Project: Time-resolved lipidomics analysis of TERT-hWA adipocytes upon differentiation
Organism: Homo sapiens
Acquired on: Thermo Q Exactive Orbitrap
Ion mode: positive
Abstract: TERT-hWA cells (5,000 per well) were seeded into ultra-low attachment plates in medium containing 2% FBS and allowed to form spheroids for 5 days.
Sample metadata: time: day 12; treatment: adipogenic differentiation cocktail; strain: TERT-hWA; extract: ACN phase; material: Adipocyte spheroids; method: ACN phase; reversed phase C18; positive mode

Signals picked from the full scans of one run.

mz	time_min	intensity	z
935.8064	32.61	1.7e5	-
680.8666	32.61	1.7e5	-
313.2356	32.61	1.6e5	-
964.7846	32.61	1.5e5	-
694.8325	32.61	1.5e5	-
413.8853	32.61	1.4e5	-
719.8546	32.61	1.4e5	-
277.9105	32.61	1.4e5	-
284.3314	32.61	1.4e5	-
762.8204	32.61	1.3e5	-
1032.7717	32.61	1.3e5	-
629.8632	32.61	1.3e5	-
787.8409	32.61	1.3e5	-
748.8543	32.61	1.2e5	-
261.1311	32.61	1.2e5	-
457.2777	32.61	1.2e5	-
259.1528	32.61	1.2e5	-
813.3372	32.61	1.2e5	-
481.8731	32.61	1.2e5	-
257.1367	32.61	1.2e5	-
443.3348	32.61	1.2e5	-
488.9563	32.61	1.1e5	-
855.8277	32.61	1.1e5	-
1100.7590	32.61	1.1e5	-
725.8576	32.61	1.1e5	-
345.8977	32.61	1.0e5	-
315.1786	32.61	9.6e4	-
884.8302	32.61	9.5e4	-
830.8084	32.61	9.3e4	-
898.7953	32.61	8.9e4	-
270.9779	32.61	8.8e4	-
793.8463	32.61	8.4e4	-
952.8179	32.61	8.4e4	-
549.8606	32.61	7.5e4	-
966.7837	32.61	7.3e4	-
676.8575	32.65	1.7e5	-
915.3178	32.65	1.1e5	-
1009.8103	32.65	9.9e4	-
642.8643	32.65	9.2e4	-
258.1313	32.65	8.5e4	-
1084.7831	32.65	8.1e4	2
305.1577	32.65	7.2e4	-
773.8289	32.70	1.7e5	-
844.7947	32.70	1.6e5	-
948.8075	32.70	1.6e5	-
854.8132	32.70	1.5e5	-
875.8100	32.70	1.5e5	-
705.8418	32.70	1.5e5	-
922.8011	32.70	1.4e5	1
276.1921	32.70	1.4e5	-
739.8357	32.70	1.3e5	-
912.7813	32.70	1.2e5	-
943.7970	32.70	1.2e5	-
982.8027	32.70	1.1e5	-
990.7886	32.70	1.1e5	1
346.0098	32.70	1.1e5	-
977.7897	32.70	1.1e5	-
1011.7838	32.70	1.1e5	-
671.8489	32.70	9.7e4	-
358.2507	32.70	8.6e4	-
1113.7657	32.70	8.6e4	-
332.9161	32.70	8.0e4	-
1058.7765	32.70	7.7e4	-
1126.7650	32.70	6.8e4	-
1116.7453	32.70	6.0e4	-
315.0845	32.70	5.3e4	-
1147.7607	32.70	5.3e4	-
842.3181	32.70	4.7e4	-
355.1161	32.74	3.3e4	-
314.0980	32.79	4.4e4	-
782.8091	32.83	4.1e4	-
714.8207	32.83	3.7e4	-
850.7970	32.83	3.4e4	-
918.7852	32.83	2.6e4	-
724.7952	32.83	2.5e4	-
306.8952	32.88	9.1e4	-
442.8705	32.88	9.1e4	-
510.8582	32.88	7.3e4	-
578.8456	32.88	5.8e4	-
646.8328	32.88	5.4e4	-
444.8659	32.88	3.6e4	-
252.1599	32.88	3.5e4	-
308.8907	32.88	3.3e4	-
512.8533	32.88	2.9e4	-
376.8782	32.88	2.7e4	-
580.8408	32.88	2.2e4	-
613.8845	32.88	2.0e4	-
648.8280	32.88	1.8e4	-
545.8977	32.88	1.6e4	-
928.7564	32.88	1.6e4	-
374.8828	32.92	6.7e4	-
266.1016	32.92	2.7e4	-
766.7803	32.92	2.3e4	-
303.8978	32.92	2.1e4	-
439.8734	32.92	1.9e4	-
832.8224	32.92	1.7e4	-
890.7869	32.92	1.6e4	-
573.8495	32.92	1.6e4	-
369.8873	32.92	1.5e4	-
273.9459	32.92	1.3e4	-
602.8548	32.92	1.3e4	-
452.8453	32.97	3.8e4	-
562.8188	32.97	3.3e4	-
618.8393	32.97	3.3e4	-
686.8262	32.97	2.9e4	-
516.8150	32.97	2.6e4	-
584.8025	32.97	2.4e4	-
698.7935	32.97	2.4e4	-
850.7525	32.97	2.3e4	-
652.7897	32.97	2.1e4	-
822.7998	32.97	1.9e4	-
409.9216	32.97	1.8e4	-
918.7400	32.97	1.8e4	-
764.8347	32.97	1.8e4	-
644.8336	32.97	1.8e4	-
720.7771	32.97	1.7e4	-
986.7260	32.97	1.7e4	-
496.8282	32.97	1.4e4	-
534.8670	32.97	1.4e4	-
450.8230	32.97	1.3e4	-
341.9339	32.97	1.3e4	-
398.8916	32.97	1.2e4	-
646.7915	33.02	5.2e4	-
494.8307	33.02	4.0e4	-
550.8521	33.02	3.7e4	-
714.7787	33.02	3.2e4	-
628.8603	33.02	3.1e4	-
630.8065	33.02	3.1e4	-
448.8273	33.02	2.9e4	-
782.7653	33.02	2.6e4	-
754.8134	33.02	2.3e4	-
696.8478	33.02	2.1e4	-
576.8459	33.02	2.1e4	-
466.8795	33.02	1.5e4	-
838.7792	33.02	1.5e4	-
564.8160	33.02	1.3e4	-
265.1806	33.02	1.0e4	-
510.8161	33.06	7.9e4	-
578.8040	33.06	5.8e4	-
414.8776	33.06	5.1e4	-
482.8652	33.06	4.6e4	-
380.8394	33.06	2.9e4	-
312.8520	33.06	2.1e4	-
652.7490	33.06	1.9e4	-
770.7918	33.06	1.7e4	-
302.8917	33.06	1.6e4	-
720.7362	33.06	1.4e4	-
330.9037	33.06	1.4e4	-
274.9426	33.06	1.3e4	-
377.8418	33.06	1.2e4	-
314.8474	33.06	1.2e4	-
346.8894	33.11	5.8e4	1
420.8340	33.11	2.9e4	-
568.7756	33.11	1.9e4	-
390.8141	33.11	1.8e4	-
458.8019	33.11	1.7e4	-
650.7908	33.11	1.4e4	-
692.7823	33.11	1.3e4	-
704.7501	33.11	1.1e4	-
472.8365	33.11	1.1e4	-
404.8485	33.11	1.1e4	-
522.7717	33.11	1.1e4	-
282.1919	33.11	1.0e4	-
262.9162	33.11	8.7e3	-
278.9016	33.15	5.9e4	1
488.8203	33.15	2.1e4	-
538.8788	33.15	1.2e4	-
760.7694	33.15	1.1e4	-
454.7837	33.15	1.1e4	-
526.7900	33.15	1.1e4	-
574.7322	33.15	9.6e3	-
656.7477	33.15	8.8e3	-
270.9717	33.20	2.6e4	-
386.7959	33.20	1.6e4	-
352.8458	33.24	4.2e4	-
470.8916	33.24	1.4e4	-
428.7974	33.24	1.1e4	-
398.8131	33.24	1.1e4	-
354.8431	33.24	9.9e3	-
698.7345	33.24	9.5e3	-
544.8330	33.29	1.3e4	-
404.8081	33.29	1.1e4	-
482.8033	33.29	9.5e3	-
330.8636	33.34	3.1e4	-
476.8477	33.34	1.4e4	-
285.8911	33.34	1.2e4	-
408.8604	33.34	1.1e4	-
612.8234	33.34	1.0e4	-
309.8545	33.34	9.1e3	-
254.1758	33.34	8.9e3	-
472.7955	33.38	1.5e4	-
334.9156	33.38	1.4e4	-
550.7883	33.38	1.2e4	-
280.8988	33.38	1.1e4	-
594.7161	33.38	8.8e3	-
358.2232	33.43	1.3e4	-
251.9407	33.43	9.5e3	-
384.2965	33.43	7.7e3	-
351.8547	33.47	1.1e4	-
262.2021	33.47	8.3e3	-
568.7143	33.52	9.7e3	-
491.8120	33.52	8.3e3	-
348.2026	33.56	1.2e4	-
600.6725	33.56	1.0e4	-
376.2704	33.56	9.6e3	-
388.3432	33.56	7.8e3	-
402.9034	33.61	2.0e4	-
280.1755	33.61	1.1e4	-
439.8299	33.65	1.7e4	-
258.9301	33.65	1.2e4	-
556.7078	33.65	1.2e4	-
638.7021	33.65	1.1e4	-
660.6847	33.65	1.1e4	-
518.7517	33.70	2.2e4	-
338.9245	33.70	1.7e4	-
433.8202	33.70	1.2e4	-
278.1969	33.70	9.2e3	-
497.8325	33.70	8.0e3	-
525.8647	33.74	1.6e4	-
376.8213	33.74	1.1e4	-
688.6837	33.74	9.1e3	-
498.7831	33.79	1.5e4	-
329.8888	33.79	1.3e4	-
622.7390	33.79	1.2e4	-
636.7041	33.79	1.1e4	-
526.7674	33.79	9.8e3	-
328.1147	33.79	8.5e3	-
416.9075	33.84	1.5e4	-
566.7709	33.88	1.8e4	-
292.9428	33.88	1.4e4	-
634.7574	33.88	1.3e4	-
370.8189	33.88	1.1e4	-
354.9370	33.88	1.0e4	-
307.2474	33.88	9.8e3	-
386.2542	33.88	8.6e3	-
389.9468	33.88	8.3e3	-
436.7583	33.92	1.4e4	-
704.6490	33.92	1.2e4	-
646.7298	33.92	1.2e4	-
453.8009	33.92	1.0e4	-
356.2441	33.92	8.6e3	-
315.9087	33.97	1.2e4	-
414.7756	33.97	1.0e4	-
296.8747	33.97	1.0e4	-
293.2110	34.02	1.2e4	-
338.2182	34.02	1.0e4	-
490.8101	34.02	9.8e3	-
385.8127	34.02	9.4e3	-
452.8443	34.02	8.2e3	-
652.6887	34.02	8.0e3	-
397.8764	34.06	1.4e4	-
726.6315	34.06	1.2e4	-
504.7465	34.06	1.1e4	-
283.8673	34.06	1.1e4	-
455.8023	34.06	9.8e3	-
702.7450	34.06	9.1e3	-
714.7190	34.10	1.1e4	-
352.2490	34.10	1.1e4	-
372.2387	34.10	1.0e4	-
409.8494	34.10	1.0e4	-
356.8494	34.10	9.8e3	-
334.2593	34.10	7.9e3	-
360.9061	34.15	1.1e4	-
368.2651	34.15	9.9e3	-
464.2868	34.20	9.4e3	-
304.3006	34.24	9.8e3	-
257.2117	34.28	1.1e4	-
345.8610	34.28	1.1e4	-
514.7553	34.28	1.1e4	-
428.7786	34.28	1.0e4	-
408.8503	34.28	8.9e3	-
578.6901	34.33	1.1e4	-
390.2857	34.33	8.9e3	-
513.3229	34.33	8.3e3	-
282.2077	34.42	9.7e3	-
698.7330	34.46	1.1e4	-
276.2329	34.51	1.3e4	-
454.3285	34.51	1.1e4	-
515.8332	34.56	8.4e3	-
570.7702	34.60	1.0e4	-
305.2529	34.60	8.1e3	-
369.3118	34.64	1.1e4	-
265.1438	34.64	1.0e4	-
402.2495	34.64	9.2e3	-
696.8473	34.69	1.0e4	-
265.1804	34.69	8.9e3	-
